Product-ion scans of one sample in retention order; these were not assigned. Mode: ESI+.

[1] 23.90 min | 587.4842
311.2721 2
333.2531 3
585.4695 27
585.5418 10
587.4847 100

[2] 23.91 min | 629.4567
90.9812 11
561.4690 100
562.4727 42
563.4741 7
627.5532 5

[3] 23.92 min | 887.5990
433.2551 12
447.2341 12
459.2353 19
460.2425 32
461.2147 15
461.2491 22
475.2304 25
476.2371 22
477.2453 18
488.2385 13
489.2457 14
503.2628 48
504.2665 17
533.2740 22
591.2809 19
593.2962 22
608.2846 17
609.2925 99
610.2956 36
867.5707 32
868.5745 28
887.5972 100

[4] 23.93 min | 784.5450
122.1026 39
123.0977 24
124.0931 100
125.0965 7
325.0758 8
381.1399 10
437.2034 4
605.3969 8
661.4611 38
662.4639 19
663.4667 4

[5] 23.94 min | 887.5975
447.2335 13
459.2349 18
460.2420 31
461.2140 13
461.2489 25
475.2303 21
476.2366 19
477.2446 16
489.2453 13
503.2623 40
504.2661 15
533.2743 26
591.2812 20
592.2861 13
593.2959 29
608.2841 16
609.2922 95
610.2955 36
867.5703 52
868.5741 35
869.5777 13
887.5970 100

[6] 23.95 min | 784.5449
122.1024 32
123.0978 25
124.0932 100
125.0963 9
325.0742 9
381.1394 9
437.2039 5
605.3971 9
606.3973 4
661.4601 46
662.4639 21
663.4660 6

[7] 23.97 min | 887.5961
433.2547 15
447.2338 14
459.2345 21
460.2419 38
461.2144 15
461.2491 30
475.2305 25
476.2365 24
477.2445 18
489.2455 14
503.2626 49
504.2661 17
533.2736 29
591.2808 21
592.2862 13
593.2964 27
608.2846 18
609.2920 100
610.2955 38
867.5706 48
868.5739 32
887.5970 100

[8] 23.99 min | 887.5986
459.2348 11
460.2419 19
461.2140 13
461.2486 15
462.2205 10
475.2300 23
476.2370 19
477.2446 16
488.2377 10
489.2452 13
503.2623 43
504.2659 17
533.2736 11
591.2808 21
592.2852 10
593.2955 14
608.2842 18
609.2918 100
610.2952 39
867.5702 22
868.5734 16
887.5970 99

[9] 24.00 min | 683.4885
432.3170 5
595.3970 54
596.4004 26
597.4026 4
613.5021 7
614.5046 5
621.4492 20
622.4517 8
636.4734 100
637.4769 45
638.4803 10

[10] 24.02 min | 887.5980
420.2465 8
421.2539 11
459.2348 8
460.2420 13
461.2145 15
461.2487 9
462.2204 12
475.2303 25
476.2366 24
477.2446 18
488.2376 13
489.2451 15
503.2624 48
504.2657 18
521.2733 8
591.2812 19
592.2850 8
608.2842 18
609.2916 100
610.2951 37
611.2980 8
887.5967 100

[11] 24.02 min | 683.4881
432.3151 5
595.3961 55
596.4004 24
597.4037 6
613.5004 5
621.4487 15
622.4516 7
636.4728 100
637.4765 49
638.4802 10

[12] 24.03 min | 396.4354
88.0807 2
130.1648 3
396.4352 100

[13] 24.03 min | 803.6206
397.1157 6
526.2699 16
527.2743 3
803.6205 100

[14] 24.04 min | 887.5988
421.2538 9
447.2341 6
459.2348 6
460.2413 8
461.2142 13
461.2487 6
462.2203 10
475.2299 22
476.2363 18
477.2442 14
488.2380 11
489.2453 13
503.2623 40
504.2653 14
521.2733 7
591.2808 22
592.2836 9
608.2838 17
609.2916 100
610.2950 37
611.2980 8
887.5967 99

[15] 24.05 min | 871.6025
431.2026 10
432.2088 8
433.2541 12
434.2596 7
445.2186 15
446.2258 13
447.2328 13
448.2368 4
459.2342 19
460.2420 38
461.2489 30
462.2533 8
473.2507 5
505.2412 16
506.2453 4
533.2737 33
534.2760 12
592.2884 9
593.2969 34
594.3005 13
803.6212 6
871.6018 100

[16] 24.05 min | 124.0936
62.9326 9
64.9308 9
77.0426 4
79.0583 5
82.0695 4
83.0648 5
106.0703 6
122.1026 62
124.0931 100

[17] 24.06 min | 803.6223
397.1162 5
526.2717 11
803.6212 100

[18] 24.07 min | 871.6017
417.2232 5
431.2034 11
432.2083 6
433.2549 14
434.2601 7
445.2189 16
446.2256 12
447.2340 13
459.2350 20
460.2421 38
461.2494 30
462.2532 8
473.2511 6
505.2416 15
506.2455 6
519.2572 5
533.2743 35
534.2780 13
592.2886 10
593.2966 37
594.2999 12
871.6019 100

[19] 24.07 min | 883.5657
433.2545 15
445.2186 14
446.2250 12
447.2330 15
459.2346 24
460.2415 36
461.2132 13
461.2491 28
475.2300 22
476.2378 16
477.2458 12
488.2368 11
489.2453 12
503.2619 44
505.2413 13
533.2736 30
591.2805 22
593.2958 37
594.2993 16
608.2831 18
609.2914 100
883.5643 73

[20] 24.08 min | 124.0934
62.9325 9
64.9307 8
77.0429 4
79.0586 5
83.0647 6
106.0706 8
107.0782 4
121.9721 4
122.1025 67
124.0930 100

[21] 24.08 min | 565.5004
90.9815 5
91.0593 5
95.0915 7
105.0753 7
107.0908 5
109.1069 5
119.0916 8
133.1077 8
143.0931 5
145.1076 6
159.1231 6
165.1352 4
171.1250 4
185.1401 5
197.1417 5
226.9612 19
281.2206 100
282.2238 14
444.3912 7
536.4574 5
565.5005 75

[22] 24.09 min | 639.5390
637.5739 4
639.5381 100

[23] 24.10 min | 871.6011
431.2020 12
432.2078 7
433.2545 13
434.2594 7
445.2185 15
446.2246 13
447.2332 13
448.2373 4
459.2346 22
460.2414 35
461.2483 31
462.2530 8
473.2506 5
505.2409 15
506.2441 5
519.2565 4
533.2734 32
534.2767 12
592.2880 10
593.2957 34
594.2993 13
871.6006 100

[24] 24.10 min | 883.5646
431.2024 18
433.2546 22
445.2185 23
446.2258 17
447.2337 22
459.2347 35
460.2420 59
461.2137 15
461.2488 47
475.2301 27
476.2378 18
477.2453 19
503.2621 50
505.2414 22
533.2734 50
534.2767 17
591.2800 20
593.2955 52
594.3002 18
608.2829 14
609.2914 85
883.5641 100

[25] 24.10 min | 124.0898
62.9323 7
64.9308 7
77.0425 4
79.0584 4
82.0692 4
83.0648 6
106.0704 6
107.0779 4
122.1025 72
124.0931 100

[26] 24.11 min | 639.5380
639.4285 5
639.5381 100
639.5928 7

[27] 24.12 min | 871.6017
417.2233 4
431.2030 11
432.2089 6
433.2551 13
434.2602 7
445.2191 14
446.2254 12
447.2337 10
459.2350 20
460.2421 33
461.2492 27
462.2534 8
473.2509 5
505.2419 13
506.2450 4
519.2569 4
533.2742 32
534.2776 12
592.2892 10
593.2970 36
594.3005 12
871.6027 100

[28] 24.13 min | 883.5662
431.2026 18
433.2548 28
445.2191 26
446.2267 21
447.2343 25
459.2354 44
460.2428 58
461.2496 47
475.2315 26
476.2387 18
477.2460 18
488.2384 15
503.2629 55
505.2413 20
533.2738 53
534.2778 19
591.2816 22
593.2965 60
594.2997 20
608.2844 16
609.2922 100
883.5656 99

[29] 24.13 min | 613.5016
357.2526 4
611.5563 11
613.5013 100

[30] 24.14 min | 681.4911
90.9812 8
595.3951 12
613.5015 100
614.5054 45
615.5095 10
636.4738 22
637.4775 8

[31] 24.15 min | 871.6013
417.2231 4
431.2028 12
432.2086 7
433.2548 14
434.2601 6
445.2190 15
446.2256 12
447.2336 12
448.2384 4
459.2351 20
460.2422 35
461.2492 28
462.2538 8
473.2510 5
505.2418 13
506.2451 5
533.2740 33
534.2775 12
592.2892 11
593.2965 38
594.3000 14
871.6018 100

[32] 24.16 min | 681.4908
90.9813 8
595.3959 9
613.5007 100
614.5041 44
615.5078 7
636.4725 22
637.4749 8

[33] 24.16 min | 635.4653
243.1456 3
359.2325 4
430.2996 4
579.3994 7
580.4039 4
605.4164 10
606.4202 6
633.4774 2
635.4650 100

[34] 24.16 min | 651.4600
523.3002 2
649.4705 3
651.4604 100

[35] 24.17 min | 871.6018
417.2232 6
431.2029 19
432.2086 10
433.2549 22
434.2601 10
445.2189 23
446.2253 19
447.2337 19
448.2383 6
459.2350 32
460.2422 54
461.2492 45
462.2534 12
473.2512 8
505.2418 20
506.2451 7
533.2740 46
534.2774 17
592.2888 13
593.2964 45
594.2997 16
871.6013 100

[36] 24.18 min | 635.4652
228.1211 2
228.1581 2
243.1465 4
359.2333 3
377.2997 1
430.3010 5
431.3036 2
563.3691 1
575.3697 1
577.3836 1
578.3909 1
579.4007 11
580.4059 4
581.4092 1
605.4172 11
606.4200 6
607.4248 1
620.4397 1
633.4752 1
635.4656 100

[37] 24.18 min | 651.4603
523.2994 2
538.3225 1
649.4707 1
651.4605 100

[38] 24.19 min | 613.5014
105.0753 4
611.5576 10
613.5015 100

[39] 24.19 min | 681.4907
90.9815 7
595.3969 10
613.5014 100
614.5042 43
615.5085 8
636.4733 22
637.4743 9

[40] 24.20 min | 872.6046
417.2232 7
431.2031 22
432.2088 13
433.2551 26
434.2603 13
445.2191 28
446.2254 24
447.2336 22
448.2384 8
459.2352 37
460.2423 64
461.2492 52
462.2536 16
473.2511 9
505.2419 23
506.2452 9
533.2742 58
534.2777 23
592.2892 18
593.2966 64
594.3002 24
872.6052 100

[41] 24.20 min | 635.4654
228.1223 2
228.1588 2
243.1463 5
244.1504 1
359.2336 3
377.2984 1
387.2439 1
401.2596 1
430.3006 7
431.3045 2
563.3689 1
575.3699 1
577.3863 1
578.3906 1
579.4016 12
580.4052 5
581.4085 1
605.4182 13
606.4211 6
607.4266 1
620.4413 1
635.4655 100

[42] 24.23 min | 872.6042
417.2230 8
431.2026 26
432.2083 15
433.2544 29
434.2599 15
445.2186 33
446.2250 28
447.2332 26
448.2379 9
459.2348 43
460.2418 73
461.2488 59
462.2531 19
473.2507 10
505.2415 27
506.2448 10
533.2739 64
534.2771 25
592.2893 21
593.2967 70
594.3000 28
872.6053 100

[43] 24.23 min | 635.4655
228.1222 3
228.1588 2
243.1463 5
359.2342 1
377.2983 1
401.2609 1
430.3004 8
431.3043 3
563.3702 1
575.3697 1
577.3860 1
578.3909 1
579.4012 16
580.4048 7
581.4079 1
605.4177 13
606.4213 6
607.4254 1
620.4406 1
635.4655 100

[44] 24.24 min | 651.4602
523.3002 3
538.3223 1
651.4593 100

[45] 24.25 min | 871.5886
417.2230 7
431.2025 24
432.2083 13
433.2544 27
434.2598 13
445.2187 30
446.2252 25
447.2334 24
448.2378 8
459.2348 41
460.2419 70
461.2489 56
462.2532 16
473.2507 10
505.2415 26
506.2450 9
533.2736 60
534.2769 22
592.2885 17
593.2959 62
594.2993 22
871.6002 100

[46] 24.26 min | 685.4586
685.4587 100

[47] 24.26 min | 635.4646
228.1218 3
228.1586 3
243.1458 6
377.2971 1
430.3004 12
431.3035 3
563.3671 1
575.3676 1
577.3846 1
578.3859 1
579.4008 21
580.4038 8
581.4078 2
605.4168 13
606.4221 6
607.4222 1
620.4406 2
633.4758 1
635.4650 100

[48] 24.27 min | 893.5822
510.2209 20
511.2233 8
524.2360 12
539.2609 100
540.2640 39
541.2667 6
614.2691 4
615.2789 32
616.2814 15
893.5845 63

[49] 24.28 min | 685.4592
685.4583 100

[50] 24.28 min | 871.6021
431.2032 14
432.2086 8
433.2548 17
434.2603 8
445.2192 18
446.2256 14
447.2338 14
448.2388 5
459.2352 25
460.2422 41
461.2494 33
462.2536 10
473.2513 6
505.2421 15
506.2453 6
519.2576 4
533.2740 37
534.2775 14
592.2889 11
593.2963 38
594.2995 14
871.6012 100

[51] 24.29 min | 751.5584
85.0323 1
86.1014 2
88.0803 2
88.1167 3
495.3107 5
497.3257 3
685.4583 21
686.4619 7
687.4648 2
751.5574 100

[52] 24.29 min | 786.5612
122.1024 100
123.0979 42
124.0931 72
125.0964 6
327.0912 17
383.1559 5
551.3475 7
607.4116 12
608.4142 5
663.4765 11
664.4788 5

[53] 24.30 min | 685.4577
685.4581 100

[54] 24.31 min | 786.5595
122.1022 100
123.0978 41
124.0928 76
125.0961 5
327.0904 18
383.1546 4
551.3472 8
607.4117 13
608.4151 5
663.4749 12
664.4785 6

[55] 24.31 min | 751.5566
88.0804 2
88.1169 4
97.0335 2
495.3100 4
497.3242 2
685.4575 35
686.4608 14
751.5574 100

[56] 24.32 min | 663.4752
91.0590 6
147.1229 7
233.0462 5
251.0578 28
327.0908 100
328.0942 18
383.1556 6
439.2200 8
495.2831 39
496.2878 16
551.3475 82
552.3503 30
553.3501 7
607.4120 63
608.4158 28
609.4181 5
663.4799 27

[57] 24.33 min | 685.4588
685.4583 100

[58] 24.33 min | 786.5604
122.1023 100
123.0978 39
124.0930 79
125.0958 7
327.0911 17
383.1553 4
551.3486 7
607.4129 14
608.4161 6
663.4778 12
664.4805 6

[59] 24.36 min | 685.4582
685.4585 100

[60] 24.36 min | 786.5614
122.1024 100
123.0981 36
124.0931 65
125.0965 4
327.0909 13
383.1551 5
551.3480 5
607.4113 10
608.4150 5
663.4761 8

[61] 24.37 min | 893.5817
509.2124 5
510.2206 27
511.2249 8
524.2366 9
525.2407 4
538.2513 5
539.2608 100
540.2633 37
541.2670 7
583.2517 4
615.2786 32
616.2800 12
893.5830 60

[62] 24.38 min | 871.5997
431.2029 14
432.2084 8
433.2545 16
434.2598 8
445.2189 17
446.2251 15
447.2333 14
448.2380 5
459.2348 25
460.2420 43
461.2489 34
462.2533 10
473.2509 6
505.2415 16
506.2449 6
519.2571 5
533.2739 37
534.2771 13
592.2891 11
593.2965 38
594.2999 14
871.6018 100

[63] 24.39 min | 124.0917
62.9324 11
64.9306 9
77.0431 7
79.0586 4
83.0651 5
106.0705 5
121.9715 4
122.1024 77
124.0929 100

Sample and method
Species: Pseudo-nitzschia multistriata
Instrument: Bruker Daltonics maXis series
Material: cell pellet endo-metabolites
Medium: artificial sea water
Project: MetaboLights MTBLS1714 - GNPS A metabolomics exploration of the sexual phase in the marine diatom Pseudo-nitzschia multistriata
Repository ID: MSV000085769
